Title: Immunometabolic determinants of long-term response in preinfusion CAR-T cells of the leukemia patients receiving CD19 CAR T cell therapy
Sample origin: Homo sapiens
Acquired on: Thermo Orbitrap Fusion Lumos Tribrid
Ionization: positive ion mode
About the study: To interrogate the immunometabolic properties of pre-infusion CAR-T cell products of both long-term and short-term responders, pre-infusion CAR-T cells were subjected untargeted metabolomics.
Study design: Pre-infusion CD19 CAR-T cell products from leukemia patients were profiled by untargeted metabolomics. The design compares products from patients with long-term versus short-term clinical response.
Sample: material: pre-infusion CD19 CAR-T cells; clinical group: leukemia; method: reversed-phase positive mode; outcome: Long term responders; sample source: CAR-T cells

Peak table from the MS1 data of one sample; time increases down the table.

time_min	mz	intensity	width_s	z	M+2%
10.83	140.082	1.1e6	4	-	-
10.83	139.074	2.2e5	4	-	-
10.84	638.337	6.1e5	3	1	-
10.84	694.400	4.0e5	3	1	-
10.84	664.353	1.8e5	3	-	-
10.85	355.070	7.7e5	4	1	15
10.85	371.101	7.1e5	4	1	15
10.85	124.052	3.7e5	5	-	-
10.85	445.120	2.9e5	5	1	27
10.85	429.089	2.6e5	7	1	-
10.85	178.286	2.4e5	3	-	-
10.85	178.281	2.1e5	2	-	-
10.85	223.064	2.1e5	4	-	-
10.85	248.059	1.8e5	4	-	-
10.85	679.364	1.7e5	3	1	-
10.86	130.159	9.2e5	30	-	-
10.86	115.123	5.8e5	11	-	-
10.86	925.271	4.9e5	13	1	-
10.86	924.270	4.5e5	14	-	-
10.86	114.091	4.2e5	43	-	-
10.86	111.020	3.1e5	2	-	-
10.87	136.087	9.7e5	8	1	-
10.87	175.098	5.7e5	7	-	-
10.87	200.093	4.4e5	2	-	-
10.89	950.635	3.8e5	3	1	23
10.89	955.590	2.7e5	2	1	-
10.89	927.268	2.3e5	15	1	29
10.90	747.593	1.7e5	4	-	-
10.91	178.283	2.0e5	4	-	-
10.92	341.305	3.6e5	6	-	-
10.92	395.277	3.4e5	2	-	-
10.93	126.102	7.7e5	2	-	-
10.93	153.113	5.3e5	5	-	-
10.93	167.129	2.8e5	6	-	-
10.93	140.118	2.3e5	4	-	-
10.93	179.129	1.9e5	6	-	-
10.96	608.395	3.9e5	8	1	-
10.96	124.052	3.5e5	4	-	-
10.96	932.796	3.3e5	4	-	-
10.96	666.464	2.0e5	9	-	-
10.96	202.089	2.0e5	8	-	-
10.96	132.056	1.8e5	2	-	-
10.98	706.496	7.1e5	8	1	-
10.98	685.436	6.7e5	6	1	-
10.98	680.480	1.4e6	9	1	14
10.98	721.507	9.1e5	8	1	-
10.98	607.391	7.1e5	8	-	-
10.98	531.408	2.4e5	4	1	-
10.99	111.092	1.4e6	3	-	-
10.99	112.087	1.1e6	4	-	-
10.99	123.079	9.5e5	2	-	-
10.99	138.102	9.1e5	4	-	-
10.99	137.082	6.6e5	7	-	-
10.99	179.093	6.1e5	9	-	-
10.99	178.284	5.7e5	2	-	-
10.99	128.118	5.6e5	2	-	-
10.99	138.066	4.5e5	2	-	-
10.99	200.093	3.8e5	2	-	-
10.99	139.074	3.6e5	2	-	-
10.99	284.295	3.4e5	3	-	-
10.99	154.098	3.0e5	2	-	-
10.99	121.063	2.6e5	2	-	-
10.99	183.088	2.5e5	4	-	-
10.99	181.109	2.3e5	4	-	-
10.99	152.118	2.3e5	6	-	-
10.99	142.097	1.8e5	4	-	-
11.00	310.311	5.9e5	4	1	-
11.00	1210.811	1.8e5	4	1	37
11.02	708.510	2.9e5	8	-	-
11.02	793.528	1.8e5	8	1	-
11.03	229.120	2.3e5	2	-	-
11.03	160.087	1.8e5	3	-	-
11.05	738.550	3.7e5	8	-	-
11.05	551.329	1.8e5	9	-	-
11.06	174.077	1.8e5	8	-	-
11.09	122.071	8.9e5	2	-	-
11.11	934.640	1.5e6	2	1	17
11.11	915.761	4.3e5	3	1	-
11.11	124.052	3.2e5	6	-	-
11.11	1019.845	2.9e5	3	1	-
11.11	939.762	2.4e5	3	-	-
11.11	781.389	2.3e5	3	1	44
11.11	941.777	2.1e5	3	1	-
11.11	939.596	2.0e5	2	-	-
11.11	1146.325	2.0e5	3	1	97
11.11	929.778	2.0e5	4	-	-
11.11	1102.942	2.0e5	3	-	-
11.12	848.771	7.9e5	2	1	-
11.12	577.519	7.3e5	2	1	-
11.12	879.741	5.9e5	2	1	-
11.12	178.284	5.4e5	8	-	-
11.12	998.288	5.0e5	3	1	92
11.12	931.793	4.7e5	3	1	27
11.12	786.601	4.6e5	3	1	-
11.12	603.535	4.5e5	2	-	-
11.12	897.749	4.5e5	3	1	19
11.12	881.756	4.2e5	2	1	-
11.12	850.784	4.1e5	3	1	-
11.12	900.801	4.0e5	3	1	-
11.12	575.504	3.9e5	2	1	-
11.12	895.735	3.8e5	3	1	-
11.12	850.251	3.7e5	3	1	81
11.12	975.819	3.6e5	3	1	-
11.12	913.746	3.5e5	3	1	-
11.12	336.326	3.5e5	3	1	-
11.12	703.215	2.9e5	3	-	-
11.12	970.864	2.9e5	3	1	-
11.12	926.837	2.8e5	3	1	-
11.12	123.080	2.8e5	4	-	-
11.12	923.839	2.7e5	3	-	-
11.12	1014.890	2.5e5	3	1	-
11.12	1074.305	2.4e5	3	1	65
11.12	924.830	2.3e5	3	1	-
11.12	903.820	2.2e5	2	1	-
11.12	1058.916	2.2e5	3	1	-
11.12	822.755	2.2e5	2	-	-
11.12	853.726	2.1e5	2	1	-
11.12	815.700	2.0e5	3	-	-
11.12	551.504	2.0e5	2	-	-
11.12	855.741	2.0e5	2	-	-
11.12	854.406	1.9e5	3	1	-
11.12	352.340	1.8e5	6	-	-
11.12	529.498	1.8e5	2	-	-
11.12	907.773	1.8e5	3	-	-
11.12	871.736	1.8e5	3	-	-
11.12	804.552	1.8e5	2	-	-
11.12	429.089	1.7e5	3	1	-
11.12	847.774	1.7e5	3	-	-
11.13	369.352	1.2e6	9	1	-
11.13	137.082	5.3e5	4	-	-
11.16	111.092	4.5e5	3	-	-
11.17	137.082	4.4e5	3	-	-
11.17	124.052	3.5e5	5	-	-
11.17	111.020	2.8e5	3	-	-
11.17	149.023	1.4e6	3	1	-
11.17	115.123	7.6e5	14	-	-
11.17	178.286	1.9e5	3	-	-
11.20	113.071	1.5e6	3	1	-
11.20	125.090	1.3e6	4	-	-
11.20	126.102	7.1e5	3	-	-
11.20	139.074	3.6e5	2	-	-
11.21	112.087	6.8e5	4	-	-
11.22	473.318	2.2e5	3	-	-
11.23	121.063	2.4e5	6	-	-
11.26	113.071	9.3e5	4	-	-
11.29	130.159	1.0e6	19	-	-
11.29	111.020	4.3e5	2	-	-
11.29	124.052	4.2e5	7	-	-
11.29	184.986	4.0e5	2	-	-
11.29	367.336	1.8e5	7	-	-
11.30	885.752	1.5e6	3	-	-
11.30	808.584	1.5e6	4	1	-
11.30	975.820	1.1e6	2	1	-
11.30	788.615	9.9e5	6	-	-
11.30	758.569	9.2e5	8	-	-
11.30	732.554	9.1e5	8	1	-
11.30	931.793	9.1e5	3	1	33
11.30	632.634	8.2e5	2	-	-
11.30	132.138	8.0e5	2	-	-
11.30	139.086	8.0e5	4	-	-
11.30	806.568	7.5e5	4	-	-
11.30	810.599	7.0e5	4	-	-
11.30	756.552	6.2e5	4	-	-
11.30	915.761	6.0e5	4	1	-
11.30	881.756	5.9e5	4	1	-
11.30	1019.845	5.7e5	3	1	-
11.30	880.797	5.5e5	3	-	-
11.30	774.601	5.5e5	9	-	-
11.30	142.159	5.2e5	2	-	-
11.30	178.123	4.9e5	3	-	-
11.30	178.287	4.9e5	5	-	-
11.30	1063.870	4.6e5	2	1	-
11.30	913.746	4.6e5	4	1	-
11.30	879.741	4.2e5	11	1	-
11.30	158.154	4.2e5	4	-	-
11.30	924.832	4.1e5	11	-	-
11.30	897.749	4.0e5	4	1	-
11.30	830.567	3.8e5	6	-	-
11.30	141.078	3.5e5	4	-	-
11.30	780.553	3.4e5	6	-	-
11.30	896.738	3.2e5	4	-	-
11.30	941.777	3.1e5	8	1	-
11.30	167.118	2.8e5	2	-	-
11.30	746.569	2.8e5	7	-	-
11.30	329.157	2.7e5	3	-	-
11.30	200.201	2.7e5	4	-	-
11.30	218.211	2.5e5	2	-	-
11.30	152.047	2.5e5	2	-	-
11.30	930.781	2.4e5	3	-	-
11.30	802.727	2.4e5	8	-	-
11.30	939.761	2.3e5	9	1	-
11.30	153.102	2.3e5	9	-	-
11.30	905.755	2.1e5	5	-	-
11.30	721.508	2.0e5	4	-	-
11.30	226.180	2.0e5	8	-	-
11.30	443.385	1.9e5	4	-	-
11.30	855.740	1.9e5	8	-	-
11.30	318.191	1.8e5	9	-	-
11.30	381.189	1.8e5	5	-	-
11.31	486.452	1.3e6	3	-	-
11.31	178.283	1.3e6	2	-	-
11.31	138.102	1.2e6	2	-	-
11.31	284.241	6.9e5	3	-	-
11.31	134.071	6.5e5	8	-	-
11.31	125.071	6.1e5	36	-	-
11.31	241.120	5.7e5	3	-	-
11.31	109.076	4.9e5	8	-	-
11.31	162.102	4.5e5	4	-	-
11.31	200.093	4.5e5	7	-	-
11.31	214.109	4.4e5	4	-	-
11.31	173.082	4.1e5	4	-	-
11.31	484.437	3.7e5	4	-	-
11.31	205.108	2.9e5	5	-	-
11.31	929.778	2.5e5	5	-	-
11.31	214.253	2.2e5	15	-	-
11.31	706.537	1.9e5	6	-	-
11.31	263.125	1.9e5	3	-	-
11.31	943.793	1.8e5	9	1	-
11.32	148.087	6.2e5	3	-	-
11.32	165.077	4.9e5	3	-	-
11.32	245.151	4.9e5	4	-	-
11.32	181.108	4.7e5	4	-	-
11.32	258.146	4.3e5	7	-	-
11.32	180.124	4.2e5	4	-	-
11.32	187.098	4.1e5	4	-	-
11.32	193.108	4.1e5	6	-	-
11.32	154.097	4.1e5	9	-	-
11.32	255.135	3.6e5	3	-	-
11.32	209.103	3.2e5	5	-	-
11.32	174.077	3.2e5	7	-	-
11.32	152.082	3.1e5	14	-	-
11.32	194.104	3.0e5	7	-	-
11.32	129.066	2.9e5	4	-	-
11.32	232.119	2.8e5	7	-	-
11.32	203.129	2.8e5	8	-	-
11.32	204.088	2.3e5	7	-	-
11.32	242.140	2.1e5	3	-	-
11.32	108.056	2.0e5	11	-	-
11.32	261.146	2.0e5	4	-	-
11.32	236.114	1.9e5	8	-	-
11.32	338.183	1.8e5	4	-	-
11.32	244.155	1.7e5	8	-	-
11.33	735.573	8.3e5	8	1	-
11.33	787.604	7.7e5	9	-	-
11.33	789.619	3.8e5	8	-	-
11.33	895.734	3.7e5	6	-	-
11.33	746.606	3.1e5	9	-	-
11.33	1001.287	3.0e5	8	1	-
11.33	807.572	2.9e5	9	-	-
11.33	1058.916	2.9e5	6	-	-
11.33	853.726	2.0e5	9	-	-
11.34	165.113	1.5e6	3	1	-
11.34	136.087	1.5e6	8	1	-
11.34	176.093	1.4e6	3	-	-
11.34	138.102	1.3e6	2	-	-
11.34	150.103	1.2e6	3	-	-
11.34	137.082	1.2e6	4	-	-
11.34	204.124	1.2e6	3	-	-
11.34	161.082	1.1e6	8	-	-
11.34	177.114	1.1e6	4	-	-
11.34	175.098	9.8e5	3	-	-
11.34	114.102	8.5e5	4	-	-
11.34	231.135	8.4e5	3	-	-
11.34	325.188	8.4e5	3	-	-
11.34	188.093	8.3e5	4	-	-
11.34	218.140	8.3e5	3	-	-
11.34	125.082	8.2e5	3	-	-
11.34	206.140	8.1e5	3	-	-
11.34	243.135	7.8e5	3	-	-
11.34	139.098	7.4e5	4	-	-
11.34	203.104	7.0e5	4	-	-
11.34	216.124	6.8e5	4	-	-
11.34	189.113	6.7e5	3	-	-
11.34	284.162	6.3e5	4	-	-
11.34	205.119	5.9e5	3	-	-
11.34	219.135	5.6e5	3	-	-
11.34	128.118	5.6e5	6	-	-
11.34	126.066	5.5e5	3	-	-
11.34	167.129	5.4e5	4	-	-
11.34	127.087	5.3e5	43	-	-
11.34	830.749	5.2e5	8	-	-
11.34	191.129	5.1e5	4	-	-
11.34	164.093	5.1e5	4	-	-
11.34	166.109	5.1e5	3	-	-
11.34	169.108	5.0e5	7	-	-
11.34	270.146	5.0e5	3	-	-
11.34	215.104	4.9e5	4	-	-
11.34	249.146	4.9e5	3	-	-
11.34	208.119	4.9e5	3	-	-
11.34	167.093	4.9e5	4	-	-
11.34	233.151	4.9e5	3	-	-
11.34	194.140	4.9e5	3	-	-
11.34	487.454	4.8e5	4	-	-
11.34	257.151	4.8e5	3	-	-
11.34	164.118	4.8e5	3	-	-
11.34	140.118	4.7e5	4	-	-
11.34	272.162	4.7e5	3	-	-
11.34	256.131	4.6e5	3	-	-
11.34	123.066	4.6e5	3	-	-
11.34	220.119	4.5e5	4	-	-
11.34	309.157	4.3e5	4	-	-
11.34	206.104	4.2e5	3	-	-
11.34	128.082	4.0e5	8	-	-
11.34	168.113	4.0e5	4	-	-
11.34	282.146	3.9e5	5	-	-
11.34	259.130	3.9e5	3	-	-
11.34	135.066	3.9e5	12	-	-
11.34	127.098	3.9e5	5	-	-
11.34	245.115	3.6e5	6	-	-
11.34	242.115	3.5e5	3	-	-
11.34	228.124	3.5e5	4	-	-
11.34	244.131	3.3e5	4	-	-
11.34	311.173	3.3e5	4	-	-
11.34	230.140	3.3e5	3	-	-
11.34	268.131	3.3e5	4	-	-
11.34	220.156	3.3e5	6	-	-
11.34	227.104	3.3e5	4	-	-
11.34	286.141	3.2e5	4	-	-
11.34	277.141	3.1e5	4	-	-
11.34	299.173	3.0e5	4	-	-
11.34	201.113	3.0e5	7	-	-
11.34	123.092	3.0e5	9	-	-
11.34	286.178	3.0e5	3	-	-
11.34	759.573	2.9e5	10	-	-
11.34	191.093	2.9e5	6	-	-
11.34	207.124	2.8e5	7	-	-
11.34	297.157	2.8e5	5	-	-
11.34	133.076	2.8e5	6	-	-
11.34	295.142	2.8e5	5	-	-
11.34	296.162	2.7e5	5	-	-
11.34	301.188	2.7e5	3	-	-
11.34	222.135	2.7e5	4	-	-
11.34	107.060	2.7e5	11	-	-
11.34	274.141	2.7e5	4	-	-
11.34	142.097	2.6e5	5	-	-
11.34	259.167	2.6e5	5	-	-
11.34	415.353	2.6e5	6	-	-
11.34	326.184	2.5e5	4	-	-
11.34	232.156	2.5e5	5	-	-
11.34	235.131	2.4e5	8	-	-
11.34	160.087	2.3e5	6	-	-
11.34	254.115	2.3e5	4	-	-
11.34	176.118	2.3e5	5	-	-
11.34	246.146	2.2e5	5	-	-
11.34	323.173	2.2e5	4	-	-
11.34	285.157	2.2e5	4	-	-
11.34	288.157	2.2e5	4	-	-
11.34	247.167	2.1e5	6	-	-
11.34	197.103	2.1e5	9	-	-
11.34	271.167	2.1e5	3	-	-
11.34	209.139	2.0e5	4	-	-
11.34	350.184	2.0e5	4	-	-
11.34	121.076	2.0e5	5	-	-
11.34	208.156	2.0e5	5	-	-
11.34	168.077	2.0e5	9	-	-
11.34	383.331	1.9e5	4	-	-
11.34	141.102	1.8e5	5	-	-
11.34	193.145	1.8e5	4	-	-
11.34	210.135	1.7e5	4	-	-
11.35	269.249	1.1e6	4	-	-
11.35	229.120	7.2e5	5	-	-
11.35	179.129	6.1e5	4	-	-
11.35	152.118	4.2e5	4	-	-
11.35	166.097	4.0e5	8	-	-
11.35	170.092	3.7e5	7	-	-
11.35	155.129	3.3e5	4	-	-
11.35	247.130	3.2e5	5	-	-
11.35	218.104	3.2e5	7	-	-
11.35	270.242	2.8e5	6	-	-
11.35	260.162	2.8e5	3	-	-
11.35	221.151	2.7e5	6	-	-
11.35	183.124	2.5e5	7	-	-
11.35	164.082	2.4e5	11	-	-
11.35	195.088	2.3e5	6	-	-
11.35	283.142	2.2e5	4	-	-
11.35	267.135	2.1e5	4	-	-
11.35	182.092	1.9e5	8	-	-
11.35	155.081	1.9e5	17	-	-
11.37	146.980	5.4e5	38	-	-
11.38	114.091	5.5e5	49	-	-
11.38	144.982	1.2e6	50	-	-
11.38	228.232	2.6e5	39	-	-
11.38	183.088	2.6e5	6	-	-
11.38	681.475	2.1e5	4	-	-
11.39	140.082	1.5e6	4	-	-
11.39	121.063	3.1e5	7	-	-
11.39	125.094	1.8e5	3	-	-
11.39	149.095	1.7e5	8	-	-
11.40	759.223	1.9e5	11	-	-
11.42	352.339	2.3e5	13	-	-
11.42	758.222	2.2e5	14	-	-
11.46	179.093	8.4e5	14	-	-
11.46	200.093	4.9e5	2	-	-
11.46	850.251	4.7e5	36	-	-
11.46	138.066	4.2e5	14	-	-
11.46	120.056	3.3e5	3	-	-
11.46	135.079	3.1e5	3	-	-
11.46	139.074	2.9e5	3	-	-
11.46	147.067	2.0e5	27	-	-
11.46	160.074	1.8e5	3	-	-
